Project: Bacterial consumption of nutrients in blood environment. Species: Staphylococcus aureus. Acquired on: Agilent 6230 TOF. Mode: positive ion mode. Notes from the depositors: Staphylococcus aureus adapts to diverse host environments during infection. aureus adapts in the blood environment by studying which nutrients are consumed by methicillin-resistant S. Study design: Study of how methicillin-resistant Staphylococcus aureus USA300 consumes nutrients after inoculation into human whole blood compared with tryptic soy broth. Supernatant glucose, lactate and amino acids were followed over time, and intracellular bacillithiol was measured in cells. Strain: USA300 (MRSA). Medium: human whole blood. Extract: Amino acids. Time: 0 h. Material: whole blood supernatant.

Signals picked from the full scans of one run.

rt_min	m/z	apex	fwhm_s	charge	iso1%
15.20	254.107	8.1e3	7	-	-
15.22	249.185	1.5e4	89	-	-
15.22	238.115	1.1e4	120	-	-
15.22	257.131	9.8e3	81	-	-
15.22	159.000	9.5e3	16	-	-
15.22	191.061	8.3e3	15	-	-
15.24	262.095	1.0e4	4	-	-
15.25	278.213	2.1e4	130	-	-
15.27	203.062	1.5e4	16	-	-
15.27	249.107	1.4e4	54	-	-
15.27	254.112	8.7e3	16	-	-
15.27	199.133	8.0e3	32	-	-
15.27	182.990	7.7e3	9	-	-
15.29	223.097	1.5e4	10	-	-
15.30	235.124	1.7e4	28	-	-
15.30	323.178	7.9e3	12	-	-
15.32	232.105	9.9e3	44	-	-
15.32	315.033	8.6e3	15	-	-
15.32	273.089	7.9e3	8	-	-
15.32	266.142	7.9e3	8	-	-
15.32	219.060	7.8e3	75	-	-
15.34	249.108	1.4e4	11	-	-
15.34	236.088	9.7e3	13	-	-
15.34	228.197	8.7e3	153	-	-
15.35	383.152	2.4e4	83	-	-
15.35	277.148	9.7e3	10	-	-
15.35	216.080	8.2e3	4	-	-
15.37	221.067	1.6e4	87	-	-
15.37	235.120	1.5e4	10	-	-
15.39	293.149	2.0e4	23	-	-
15.39	263.092	1.5e4	79	-	-
15.39	309.147	1.1e4	13	-	-
15.39	159.000	1.1e4	8	-	-
15.39	281.157	1.0e4	6	-	-
15.40	295.205	1.9e4	58	-	-
15.40	263.166	1.0e4	8	-	-
15.42	132.088	2.5e4	20	-	-
15.42	233.089	1.2e4	5	-	-
15.42	170.077	1.1e4	27	-	-
15.44	399.250	8.4e3	25	-	-
